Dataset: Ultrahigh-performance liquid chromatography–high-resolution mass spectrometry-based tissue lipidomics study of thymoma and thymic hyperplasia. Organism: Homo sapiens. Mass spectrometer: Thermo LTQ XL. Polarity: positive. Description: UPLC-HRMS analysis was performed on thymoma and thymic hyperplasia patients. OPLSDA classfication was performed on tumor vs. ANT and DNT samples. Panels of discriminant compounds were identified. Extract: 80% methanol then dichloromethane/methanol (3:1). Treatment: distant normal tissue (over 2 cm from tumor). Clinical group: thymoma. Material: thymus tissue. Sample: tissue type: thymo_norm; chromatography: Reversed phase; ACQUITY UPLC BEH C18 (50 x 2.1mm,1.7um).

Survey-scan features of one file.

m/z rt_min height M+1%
120.065 0.56 3.7e5 -
130.158 0.56 2.6e5 -
132.101 0.56 1.8e5 -
118.086 0.56 1.5e5 -
146.117 0.56 1.1e5 -
262.887 0.56 1.0e5 -
130.086 0.56 9.2e4 -
240.905 0.56 7.0e4 -
100.075 0.57 8.4e6 5
105.110 0.57 1.9e6 1
142.938 0.57 5.3e5 -
137.983 0.57 2.6e5 -
257.932 0.57 1.9e5 -
104.106 0.59 3.1e7 0
100.075 0.59 8.7e6 5
136.061 0.59 3.6e6 3
102.127 0.59 1.6e6 1
235.950 0.59 4.3e5 -
252.977 0.59 4.2e5 -
106.049 0.59 1.1e5 -
290.268 0.59 9.9e4 -
218.211 0.59 9.2e4 -
405.212 0.59 8.0e4 16
136.061 0.60 3.2e6 3
133.027 0.60 1.4e6 -
550.265 0.60 7.9e5 16
476.262 0.60 2.5e5 10
246.243 0.60 2.5e5 8
288.253 0.60 7.8e4 22
100.075 0.62 7.5e6 6
518.310 0.62 7.2e5 14
363.014 0.62 8.1e4 -
133.027 0.63 1.4e6 -
248.022 0.63 9.2e5 -
362.325 0.63 1.9e5 11
104.103 0.63 8.7e4 -
274.274 0.65 3.0e7 18
432.238 0.65 6.2e6 25
100.075 0.65 4.9e6 -
318.300 0.65 1.6e6 12
415.211 0.65 8.5e5 15
230.995 0.65 5.7e5 -
688.475 0.65 7.3e4 50
460.269 0.66 1.3e6 15
230.248 0.68 4.4e5 8
274.269 0.68 2.9e5 18
274.267 0.68 2.9e5 18
274.279 0.68 2.6e5 12
274.294 0.68 7.1e4 -
104.106 0.69 1.1e7 0
100.075 0.69 3.8e6 -
102.127 0.69 5.1e5 -
463.328 0.71 1.7e5 15
354.229 0.71 1.1e5 16
272.259 0.72 9.6e5 10
105.110 0.74 5.4e5 -
220.112 0.74 8.2e4 -
302.305 0.75 1.7e6 17
346.331 0.75 3.0e5 11
206.096 0.75 1.5e5 -
133.027 0.77 7.8e5 -
102.127 0.77 5.1e5 -
298.274 0.77 4.4e5 11
104.106 0.78 1.2e7 0
465.345 0.78 3.4e6 23
898.611 0.78 1.2e6 33
136.061 0.78 7.1e5 -
296.258 0.78 6.3e5 13
942.635 0.78 4.8e5 32
502.346 0.78 2.2e5 37
986.659 0.78 1.7e5 42
524.359 0.78 8.6e4 71
1030.685 0.78 7.8e4 45
854.585 0.80 2.1e6 40
105.110 0.80 4.3e5 -
480.334 0.80 3.4e5 36
279.159 0.80 2.8e5 8
458.321 0.80 2.2e5 8
341.315 0.80 1.0e5 12
488.356 0.80 7.2e4 21
766.532 0.81 4.4e6 43
810.559 0.81 3.2e6 42
389.111 0.81 1.2e6 12
368.425 0.81 9.1e5 18
406.138 0.81 6.4e5 2
295.226 0.81 1.4e5 12
400.305 0.81 9.9e4 16
522.280 0.81 9.5e4 19
444.330 0.81 7.7e4 19
407.136 0.81 7.1e4 -
678.479 0.83 6.5e6 37
722.506 0.83 5.5e6 41
356.278 0.83 8.0e4 15
284.294 0.83 7.1e4 -
104.106 0.84 7.3e6 0
634.452 0.84 7.1e6 36
544.339 0.84 2.4e5 18
590.426 0.86 6.8e6 34
546.399 0.86 5.9e6 32
374.362 0.86 1.5e5 14
324.289 0.86 9.2e4 15
502.373 0.87 4.9e6 29
520.339 0.87 2.3e6 24
300.289 0.87 2.1e6 18
330.336 0.87 1.9e6 19
502.293 0.87 7.5e5 14
692.492 0.87 1.1e5 43
574.429 0.87 1.0e5 30
736.517 0.87 8.4e4 40
458.347 0.89 3.3e6 24
478.292 0.89 1.7e6 20
486.378 0.89 5.6e5 14
530.403 0.89 2.8e5 19
648.466 0.89 1.8e5 33
414.321 0.90 1.8e6 22
356.352 0.90 4.6e5 12
442.352 0.90 4.1e5 16
604.440 0.90 2.1e5 26
309.242 0.90 1.5e5 13
104.106 0.92 3.4e6 -
480.156 0.92 1.0e6 29
370.295 0.92 6.6e5 13
463.130 0.92 5.0e5 14
524.297 0.92 4.5e5 12
508.187 0.92 2.1e5 18
560.414 0.92 2.1e5 20
398.325 0.92 2.0e5 12
516.388 0.93 1.7e5 20
472.362 0.93 9.6e4 16
102.127 0.95 3.4e5 -
496.339 0.96 5.0e6 26
100.075 0.96 1.4e6 -
105.110 0.96 1.3e5 -
121.122 0.96 9.0e4 -
522.354 0.98 2.9e6 28
311.258 0.98 3.3e5 17
102.127 0.98 2.8e5 -
530.322 0.98 7.5e4 26
104.106 1.00 2.2e6 5
100.075 1.00 1.2e6 -
356.315 1.00 1.7e5 8
454.292 1.01 1.3e5 12
104.106 1.03 2.1e6 5
480.308 1.03 8.6e5 24
326.378 1.03 2.5e5 14
402.393 1.03 9.3e4 12
336.310 1.03 8.9e4 10
358.368 1.04 1.6e6 23
121.122 1.04 8.9e4 -
559.519 1.06 6.2e5 32
133.027 1.06 2.9e5 -
100.075 1.08 1.0e6 -
280.263 1.08 8.2e5 19
554.175 1.08 5.7e5 41
325.321 1.08 1.6e5 13
297.290 1.08 1.2e5 12
582.205 1.08 7.7e4 26
482.359 1.09 3.9e5 20
526.313 1.09 3.3e5 14
104.106 1.11 1.8e6 -
508.375 1.11 2.3e5 14
491.209 1.11 8.4e4 16
100.075 1.12 9.4e5 -
100.075 1.19 7.8e5 -
511.518 1.19 1.4e5 -
256.263 1.21 2.0e5 11
100.075 1.22 8.2e5 -
537.534 1.22 4.6e5 30
524.370 1.24 1.2e6 26
448.185 1.24 2.7e5 15
371.101 1.24 1.8e5 4
563.550 1.27 2.2e6 39
282.279 1.27 1.9e6 18
104.106 1.27 1.6e6 -
299.305 1.27 2.8e5 16
482.323 1.31 4.3e5 18
133.027 1.31 2.3e5 -
121.122 1.31 7.6e4 -
244.191 1.32 1.4e5 7
228.196 1.32 1.3e5 -
100.075 1.34 5.9e5 -
100.075 1.39 5.4e5 -
100.075 1.42 5.0e5 -
102.127 1.42 2.5e5 -
104.106 1.44 1.1e6 -
628.194 1.44 3.8e5 49
656.224 1.44 9.3e4 37
100.075 1.46 5.6e5 -
133.027 1.46 1.4e5 -
510.390 1.47 1.7e5 16
104.106 1.49 8.3e5 -
102.127 1.51 2.7e5 -
102.127 1.56 2.7e5 -
104.106 1.58 5.6e5 -
100.075 1.58 4.0e5 -
118.086 1.61 8.6e4 -
102.127 1.67 2.7e5 6
177.033 1.67 7.9e4 -
100.075 1.76 3.2e5 -
567.581 1.76 2.8e5 29
